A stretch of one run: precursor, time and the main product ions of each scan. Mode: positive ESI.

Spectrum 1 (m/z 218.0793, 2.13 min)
Peak | ProductMz | norm. int.
---: | ---: | ---:
1 | 84.960 | 30.0
2 | 149.012 | 9.5
3 | 180.930 | 7.3
4 | 191.941 | 23.7
5 | 194.943 | 25.4
6 | 199.996 | 7.7
7 | 200.128 | 100.0
8 | 200.165 | 8.0
9 | 200.947 | 12.2
10 | 218.081 | 28.2

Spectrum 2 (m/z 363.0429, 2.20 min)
Peak | ProductMz | norm. int.
---: | ---: | ---:
1 | 84.960 | 8.0
2 | 180.044 | 8.0
3 | 208.039 | 25.3
4 | 226.050 | 12.9
5 | 317.036 | 7.9
6 | 335.048 | 40.7
7 | 344.053 | 6.0
8 | 353.059 | 100.0
9 | 354.062 | 7.3
10 | 363.043 | 47.3

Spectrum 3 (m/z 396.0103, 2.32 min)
Peak | ProductMz | norm. int.
---: | ---: | ---:
1 | 58.995 | 3.4
2 | 272.001 | 7.1
3 | 290.010 | 5.3
4 | 308.977 | 2.2
5 | 326.988 | 12.5
6 | 345.000 | 100.0
7 | 346.002 | 7.5
8 | 363.010 | 22.0
9 | 372.994 | 2.4
10 | 378.870 | 2.6

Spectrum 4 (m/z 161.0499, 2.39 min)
Peak | ProductMz | norm. int.
---: | ---: | ---:
1 | 72.937 | 6.9
2 | 84.960 | 100.0
3 | 102.970 | 23.6
4 | 113.964 | 27.2
5 | 120.981 | 10.2
6 | 131.974 | 14.3
7 | 138.034 | 53.0
8 | 139.052 | 6.8
9 | 143.997 | 8.4
10 | 161.050 | 8.9

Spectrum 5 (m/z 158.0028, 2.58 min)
Peak | ProductMz | norm. int.
---: | ---: | ---:
1 | 55.935 | 2.9
2 | 78.997 | 8.6
3 | 97.008 | 44.5
4 | 106.992 | 42.8
5 | 125.002 | 100.0
6 | 128.951 | 3.0

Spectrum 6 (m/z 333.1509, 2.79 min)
Peak | ProductMz | norm. int.
---: | ---: | ---:
1 | 84.960 | 2.3
2 | 135.003 | 12.0
3 | 227.201 | 13.2
4 | 302.894 | 3.2
5 | 309.899 | 2.3
6 | 310.377 | 8.0
7 | 319.384 | 3.6
8 | 320.888 | 6.9
9 | 329.892 | 2.6
10 | 333.151 | 100.0

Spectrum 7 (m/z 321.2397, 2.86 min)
Peak | ProductMz | norm. int.
---: | ---: | ---:
1 | 84.960 | 13.3
2 | 171.138 | 12.1
3 | 206.118 | 96.7
4 | 224.156 | 6.8
5 | 232.928 | 12.4
6 | 252.911 | 30.1
7 | 270.922 | 8.9
8 | 272.904 | 7.8
9 | 292.905 | 9.3
10 | 321.239 | 100.0

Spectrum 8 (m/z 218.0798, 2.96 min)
Peak | ProductMz | norm. int.
---: | ---: | ---:
1 | 84.960 | 23.4
2 | 149.012 | 10.3
3 | 172.952 | 8.9
4 | 180.931 | 8.0
5 | 191.941 | 7.8
6 | 194.944 | 13.3
7 | 199.996 | 9.9
8 | 200.128 | 100.0
9 | 200.165 | 7.6
10 | 218.081 | 30.9

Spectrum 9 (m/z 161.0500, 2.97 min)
Peak | ProductMz | norm. int.
---: | ---: | ---:
1 | 72.081 | 5.9
2 | 84.960 | 100.0
3 | 102.970 | 22.4
4 | 113.964 | 22.8
5 | 120.981 | 11.0
6 | 131.974 | 13.0
7 | 138.034 | 95.4
8 | 139.051 | 9.5
9 | 143.997 | 8.9
10 | 161.050 | 18.7

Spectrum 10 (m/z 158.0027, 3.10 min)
Peak | ProductMz | norm. int.
---: | ---: | ---:
1 | 78.997 | 8.3
2 | 97.007 | 46.3
3 | 106.992 | 44.7
4 | 125.002 | 100.0
5 | 128.951 | 2.3

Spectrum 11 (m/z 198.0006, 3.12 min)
Peak | ProductMz | norm. int.
---: | ---: | ---:
1 | 84.960 | 4.1
2 | 106.992 | 6.8
3 | 125.002 | 17.2
4 | 156.974 | 7.5
5 | 158.003 | 8.3
6 | 174.985 | 100.0
7 | 175.955 | 3.1
8 | 176.013 | 5.0
9 | 179.990 | 4.4
10 | 198.001 | 36.8

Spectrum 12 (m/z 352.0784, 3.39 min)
Peak | ProductMz | norm. int.
---: | ---: | ---:
1 | 90.977 | 21.1
2 | 228.204 | 4.4
3 | 242.957 | 5.5
4 | 265.046 | 4.6
5 | 275.969 | 4.7
6 | 288.928 | 15.7
7 | 306.910 | 6.6
8 | 319.875 | 4.9
9 | 352.078 | 100.0

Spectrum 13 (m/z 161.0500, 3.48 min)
Peak | ProductMz | norm. int.
---: | ---: | ---:
1 | 84.960 | 79.0
2 | 102.970 | 18.8
3 | 113.964 | 14.0
4 | 120.981 | 8.4
5 | 126.043 | 5.4
6 | 131.974 | 9.8
7 | 138.034 | 100.0
8 | 139.051 | 8.6
9 | 143.997 | 5.6
10 | 161.050 | 18.7

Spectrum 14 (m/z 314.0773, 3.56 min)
Peak | ProductMz | norm. int.
---: | ---: | ---:
1 | 92.049 | 24.9
2 | 108.044 | 48.7
3 | 109.048 | 10.2
4 | 156.011 | 10.0
5 | 156.077 | 100.0
6 | 157.081 | 21.5
7 | 158.007 | 76.1
8 | 220.018 | 11.7
9 | 245.103 | 19.4
10 | 314.079 | 34.4

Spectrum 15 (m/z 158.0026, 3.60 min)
Peak | ProductMz | norm. int.
---: | ---: | ---:
1 | 78.997 | 8.0
2 | 97.007 | 43.8
3 | 106.992 | 42.4
4 | 125.002 | 100.0

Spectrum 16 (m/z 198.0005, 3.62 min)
Peak | ProductMz | norm. int.
---: | ---: | ---:
1 | 84.960 | 5.3
2 | 97.007 | 4.3
3 | 106.992 | 11.2
4 | 125.002 | 27.3
5 | 156.974 | 7.9
6 | 158.003 | 12.5
7 | 174.985 | 100.0
8 | 175.955 | 3.8
9 | 176.013 | 6.6
10 | 198.001 | 37.6

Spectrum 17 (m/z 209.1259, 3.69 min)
Peak | ProductMz | norm. int.
---: | ---: | ---:
1 | 84.960 | 100.0
2 | 102.970 | 21.5
3 | 112.076 | 8.8
4 | 125.986 | 9.8
5 | 143.997 | 29.9
6 | 174.985 | 12.8
7 | 184.969 | 39.8
8 | 185.969 | 17.6
9 | 186.964 | 20.6
10 | 209.126 | 17.5

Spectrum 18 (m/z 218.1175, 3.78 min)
Peak | ProductMz | norm. int.
---: | ---: | ---:
1 | 84.960 | 11.6
2 | 95.049 | 4.3
3 | 149.012 | 6.7
4 | 162.091 | 6.9
5 | 172.953 | 8.1
6 | 190.086 | 4.9
7 | 199.997 | 6.3
8 | 200.128 | 74.8
9 | 200.165 | 4.7
10 | 218.119 | 100.0

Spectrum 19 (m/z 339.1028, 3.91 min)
Peak | ProductMz | norm. int.
---: | ---: | ---:
1 | 84.960 | 2.4
2 | 245.096 | 2.9
3 | 292.895 | 6.0
4 | 304.900 | 7.3
5 | 310.910 | 2.3
6 | 315.885 | 6.9
7 | 320.089 | 49.5
8 | 320.898 | 3.1
9 | 321.092 | 17.2
10 | 339.103 | 100.0

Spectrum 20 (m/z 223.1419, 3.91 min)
Peak | ProductMz | norm. int.
---: | ---: | ---:
1 | 113.964 | 16.8
2 | 141.958 | 11.3
3 | 155.974 | 10.6
4 | 159.969 | 13.6
5 | 176.980 | 100.0
6 | 194.991 | 17.6
7 | 195.149 | 7.1
8 | 199.996 | 94.9
9 | 200.972 | 6.9
10 | 223.143 | 10.5

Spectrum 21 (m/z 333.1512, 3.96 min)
Peak | ProductMz | norm. int.
---: | ---: | ---:
1 | 84.959 | 2.1
2 | 135.002 | 16.5
3 | 149.060 | 2.4
4 | 220.840 | 2.1
5 | 227.201 | 17.5
6 | 264.961 | 1.9
7 | 280.116 | 2.0
8 | 293.891 | 4.3
9 | 297.897 | 2.8
10 | 333.151 | 100.0

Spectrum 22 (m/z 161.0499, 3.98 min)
Peak | ProductMz | norm. int.
---: | ---: | ---:
1 | 84.960 | 70.8
2 | 100.076 | 5.8
3 | 102.970 | 15.8
4 | 113.964 | 12.9
5 | 120.981 | 8.5
6 | 131.974 | 8.7
7 | 138.034 | 100.0
8 | 139.051 | 9.7
9 | 143.997 | 5.8
10 | 161.050 | 20.5

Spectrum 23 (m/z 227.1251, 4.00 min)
Peak | ProductMz | norm. int.
---: | ---: | ---:
1 | 84.960 | 34.1
2 | 90.977 | 100.0
3 | 162.008 | 21.7
4 | 184.969 | 12.5
5 | 185.968 | 11.6
6 | 191.941 | 21.9
7 | 194.944 | 16.0
8 | 200.947 | 9.0
9 | 210.113 | 10.9
10 | 227.124 | 50.6

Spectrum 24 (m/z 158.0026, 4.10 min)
Peak | ProductMz | norm. int.
---: | ---: | ---:
1 | 78.997 | 7.7
2 | 97.008 | 45.4
3 | 106.992 | 41.0
4 | 125.002 | 100.0
5 | 148.018 | 2.0

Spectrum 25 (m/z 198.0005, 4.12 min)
Peak | ProductMz | norm. int.
---: | ---: | ---:
1 | 84.960 | 6.3
2 | 97.008 | 7.1
3 | 106.992 | 16.1
4 | 125.002 | 40.2
5 | 156.974 | 7.1
6 | 158.003 | 17.5
7 | 174.985 | 100.0
8 | 176.013 | 10.0
9 | 179.990 | 3.3
10 | 198.001 | 37.8

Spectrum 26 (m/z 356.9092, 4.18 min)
Peak | ProductMz | norm. int.
---: | ---: | ---:
1 | 89.060 | 4.1
2 | 90.977 | 100.0
3 | 182.229 | 3.1
4 | 220.934 | 64.4
5 | 288.921 | 19.6
6 | 314.388 | 3.0
7 | 318.880 | 6.8
8 | 319.880 | 4.6
9 | 320.858 | 3.8
10 | 328.889 | 5.4

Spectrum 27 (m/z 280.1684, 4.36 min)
Peak | ProductMz | norm. int.
---: | ---: | ---:
1 | 84.960 | 17.4
2 | 95.085 | 3.1
3 | 204.043 | 3.2
4 | 216.951 | 34.2
5 | 219.117 | 14.0
6 | 230.930 | 4.8
7 | 234.950 | 100.0
8 | 237.127 | 4.7
9 | 252.961 | 6.8
10 | 257.967 | 79.7

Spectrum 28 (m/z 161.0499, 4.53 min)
Peak | ProductMz | norm. int.
---: | ---: | ---:
1 | 56.965 | 7.7
2 | 84.960 | 67.2
3 | 93.037 | 8.1
4 | 102.970 | 14.1
5 | 113.964 | 12.3
6 | 120.980 | 7.2
7 | 131.974 | 7.8
8 | 138.034 | 100.0
9 | 139.051 | 11.1
10 | 161.050 | 18.2

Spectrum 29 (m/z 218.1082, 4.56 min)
Peak | ProductMz | norm. int.
---: | ---: | ---:
1 | 84.960 | 16.9
2 | 149.012 | 11.2
3 | 172.076 | 7.1
4 | 172.953 | 19.2
5 | 190.086 | 15.9
6 | 200.070 | 9.0
7 | 200.128 | 100.0
8 | 200.164 | 7.3
9 | 203.085 | 18.3
10 | 218.109 | 91.5

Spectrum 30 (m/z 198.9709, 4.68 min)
Peak | ProductMz | norm. int.
---: | ---: | ---:
1 | 74.097 | 5.0
2 | 84.960 | 8.2
3 | 97.007 | 15.7
4 | 106.992 | 41.0
5 | 125.002 | 100.0
6 | 158.003 | 40.5
7 | 174.985 | 36.8
8 | 175.955 | 6.7
9 | 176.013 | 23.3
10 | 176.981 | 7.2

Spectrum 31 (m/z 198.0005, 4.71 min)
Peak | ProductMz | norm. int.
---: | ---: | ---:
1 | 84.960 | 8.5
2 | 97.007 | 9.5
3 | 106.992 | 26.7
4 | 125.002 | 61.1
5 | 156.974 | 7.5
6 | 158.003 | 27.2
7 | 174.985 | 100.0
8 | 175.955 | 6.9
9 | 176.013 | 15.9
10 | 198.001 | 37.0

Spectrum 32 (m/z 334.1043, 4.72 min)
Peak | ProductMz | norm. int.
---: | ---: | ---:
1 | 84.960 | 3.0
2 | 90.976 | 10.9
3 | 227.200 | 11.9
4 | 274.143 | 3.6
5 | 288.123 | 15.3
6 | 290.896 | 3.8
7 | 334.104 | 100.0

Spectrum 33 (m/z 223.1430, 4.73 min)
Peak | ProductMz | norm. int.
---: | ---: | ---:
1 | 113.964 | 19.0
2 | 141.959 | 12.7
3 | 155.975 | 12.6
4 | 159.969 | 16.4
5 | 176.981 | 100.0
6 | 177.956 | 7.4
7 | 194.991 | 19.9
8 | 199.996 | 94.3
9 | 200.972 | 8.0
10 | 223.143 | 8.3

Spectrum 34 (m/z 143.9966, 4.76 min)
Peak | ProductMz | norm. int.
---: | ---: | ---:
1 | 56.965 | 13.3
2 | 62.929 | 8.6
3 | 70.013 | 14.9
4 | 79.018 | 93.5
5 | 84.960 | 100.0
6 | 88.023 | 43.9
7 | 102.970 | 21.5
8 | 120.023 | 10.3
9 | 121.966 | 55.5
10 | 122.019 | 10.7

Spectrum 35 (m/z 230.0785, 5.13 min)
Peak | ProductMz | norm. int.
---: | ---: | ---:
1 | 84.960 | 58.8
2 | 121.064 | 21.5
3 | 161.958 | 14.7
4 | 166.950 | 25.5
5 | 175.955 | 100.0
6 | 178.112 | 15.9
7 | 184.960 | 77.6
8 | 187.116 | 16.8
9 | 212.128 | 32.3
10 | 230.079 | 22.3

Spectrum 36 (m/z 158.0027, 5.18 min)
Peak | ProductMz | norm. int.
---: | ---: | ---:
1 | 56.965 | 3.1
2 | 78.997 | 7.8
3 | 84.960 | 3.7
4 | 90.977 | 2.8
5 | 97.008 | 43.1
6 | 102.091 | 2.7
7 | 106.992 | 40.4
8 | 112.076 | 2.9
9 | 112.112 | 4.1
10 | 125.002 | 100.0

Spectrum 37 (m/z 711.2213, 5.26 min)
Peak | ProductMz | norm. int.
---: | ---: | ---:
1 | 298.073 | 2.7
2 | 316.085 | 15.6
3 | 328.085 | 2.6
4 | 334.096 | 4.3
5 | 346.096 | 2.4
6 | 370.060 | 4.8
7 | 398.091 | 100.0
8 | 399.094 | 8.9
9 | 416.101 | 26.9
10 | 417.105 | 2.7

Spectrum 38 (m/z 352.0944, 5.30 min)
Peak | ProductMz | norm. int.
---: | ---: | ---:
1 | 84.960 | 15.3
2 | 90.977 | 56.9
3 | 142.938 | 37.1
4 | 150.878 | 10.1
5 | 288.899 | 12.7
6 | 288.928 | 20.8
7 | 311.126 | 56.9
8 | 332.105 | 17.7
9 | 334.105 | 100.0
10 | 341.110 | 20.8

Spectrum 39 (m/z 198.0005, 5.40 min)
Peak | ProductMz | norm. int.
---: | ---: | ---:
1 | 84.960 | 16.0
2 | 97.007 | 14.1
3 | 106.992 | 47.2
4 | 125.002 | 100.0
5 | 158.003 | 45.1
6 | 163.963 | 8.4
7 | 170.117 | 10.5
8 | 174.985 | 82.4
9 | 176.013 | 29.0
10 | 198.001 | 39.1

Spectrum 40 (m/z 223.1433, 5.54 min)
Peak | ProductMz | norm. int.
---: | ---: | ---:
1 | 113.964 | 25.0
2 | 131.974 | 11.7
3 | 141.958 | 20.5
4 | 155.975 | 16.6
5 | 159.969 | 24.2
6 | 176.980 | 100.0
7 | 177.956 | 14.5
8 | 194.991 | 19.1
9 | 199.996 | 97.1
10 | 200.973 | 11.0

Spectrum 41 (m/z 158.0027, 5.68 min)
Peak | ProductMz | norm. int.
---: | ---: | ---:
1 | 56.965 | 3.6
2 | 78.997 | 7.6
3 | 84.960 | 4.6
4 | 90.977 | 4.8
5 | 97.007 | 43.9
6 | 102.091 | 4.4
7 | 106.992 | 39.9
8 | 112.075 | 4.6
9 | 112.112 | 7.8
10 | 125.002 | 100.0

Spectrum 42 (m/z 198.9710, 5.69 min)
Peak | ProductMz | norm. int.
---: | ---: | ---:
1 | 74.097 | 11.3
2 | 84.960 | 8.9
3 | 97.007 | 15.3
4 | 106.992 | 40.8
5 | 125.002 | 100.0
6 | 158.003 | 41.2
7 | 174.985 | 16.2
8 | 175.956 | 6.0
9 | 176.013 | 21.5
10 | 176.981 | 7.6

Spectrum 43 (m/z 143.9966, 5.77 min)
Peak | ProductMz | norm. int.
---: | ---: | ---:
1 | 56.965 | 13.6
2 | 62.929 | 9.3
3 | 70.013 | 16.0
4 | 79.018 | 100.0
5 | 84.960 | 47.6
6 | 88.023 | 45.5
7 | 102.970 | 11.2
8 | 103.955 | 5.7
9 | 121.966 | 58.1
10 | 122.019 | 6.3

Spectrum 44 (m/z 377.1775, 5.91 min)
Peak | ProductMz | norm. int.
---: | ---: | ---:
1 | 54.058 | 2.2
2 | 62.968 | 1.9
3 | 71.086 | 2.5
4 | 227.201 | 61.6
5 | 287.031 | 2.9
6 | 290.896 | 36.7
7 | 308.906 | 30.1
8 | 336.120 | 16.8
9 | 377.178 | 100.0

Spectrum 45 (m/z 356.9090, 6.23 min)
Peak | ProductMz | norm. int.
---: | ---: | ---:
1 | 90.977 | 100.0
2 | 220.934 | 59.8
3 | 288.921 | 20.1
4 | 320.859 | 2.5

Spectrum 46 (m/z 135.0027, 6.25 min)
Peak | ProductMz | norm. int.
---: | ---: | ---:
1 | 56.965 | 17.4
2 | 57.034 | 3.7
3 | 71.029 | 49.1
4 | 80.034 | 11.8
5 | 84.960 | 100.0
6 | 92.949 | 3.9
7 | 102.970 | 31.1
8 | 111.020 | 11.5
9 | 120.981 | 8.4
10 | 123.965 | 6.4

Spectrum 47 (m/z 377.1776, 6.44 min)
Peak | ProductMz | norm. int.
---: | ---: | ---:
1 | 68.058 | 2.0
2 | 88.960 | 1.9
3 | 90.977 | 2.2
4 | 227.200 | 45.7
5 | 290.896 | 25.0
6 | 308.906 | 20.7
7 | 316.254 | 2.8
8 | 336.119 | 5.0
9 | 337.125 | 2.5
10 | 377.177 | 100.0

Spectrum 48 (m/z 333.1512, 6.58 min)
Peak | ProductMz | norm. int.
---: | ---: | ---:
1 | 57.070 | 1.9
2 | 65.939 | 1.7
3 | 133.954 | 2.1
4 | 135.002 | 23.6
5 | 163.129 | 2.2
6 | 227.200 | 23.3
7 | 283.300 | 2.2
8 | 287.148 | 2.2
9 | 308.842 | 2.4
10 | 333.151 | 100.0

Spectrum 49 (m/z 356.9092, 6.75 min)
Peak | ProductMz | norm. int.
---: | ---: | ---:
1 | 73.028 | 2.5
2 | 90.977 | 100.0
3 | 220.934 | 69.3
4 | 288.921 | 23.4
5 | 320.860 | 4.8

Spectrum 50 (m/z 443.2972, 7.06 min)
Peak | ProductMz | norm. int.
---: | ---: | ---:
1 | 73.029 | 100.0
2 | 89.060 | 90.1
3 | 133.086 | 24.0

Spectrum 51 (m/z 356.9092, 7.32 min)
Peak | ProductMz | norm. int.
---: | ---: | ---:
1 | 90.977 | 100.0
2 | 220.935 | 61.8
3 | 288.922 | 21.2
4 | 320.859 | 9.6

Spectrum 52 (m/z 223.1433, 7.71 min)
Peak | ProductMz | norm. int.
---: | ---: | ---:
1 | 113.964 | 17.3
2 | 132.959 | 12.0
3 | 137.964 | 19.1
4 | 141.959 | 15.2
5 | 155.975 | 100.0
6 | 156.984 | 23.5
7 | 159.969 | 17.6
8 | 174.993 | 18.1
9 | 177.956 | 59.0
10 | 200.972 | 57.4

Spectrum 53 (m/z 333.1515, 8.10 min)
Peak | ProductMz | norm. int.
---: | ---: | ---:
1 | 90.977 | 2.9
2 | 123.058 | 2.4
3 | 129.988 | 14.1
4 | 227.200 | 10.1
5 | 333.152 | 100.0

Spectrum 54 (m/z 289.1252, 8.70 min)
Peak | ProductMz | norm. int.
---: | ---: | ---:
1 | 66.934 | 5.0
2 | 72.066 | 6.0
3 | 90.977 | 12.8
4 | 134.052 | 5.6
5 | 153.027 | 5.7
6 | 184.889 | 12.4
7 | 289.126 | 100.0

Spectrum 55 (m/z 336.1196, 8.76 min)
Peak | ProductMz | norm. int.
---: | ---: | ---:
1 | 59.912 | 4.3
2 | 65.010 | 4.3
3 | 90.977 | 24.9
4 | 158.964 | 11.5
5 | 200.863 | 12.6
6 | 210.836 | 5.9
7 | 302.117 | 5.2
8 | 336.120 | 100.0

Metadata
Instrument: Q Exactive
Study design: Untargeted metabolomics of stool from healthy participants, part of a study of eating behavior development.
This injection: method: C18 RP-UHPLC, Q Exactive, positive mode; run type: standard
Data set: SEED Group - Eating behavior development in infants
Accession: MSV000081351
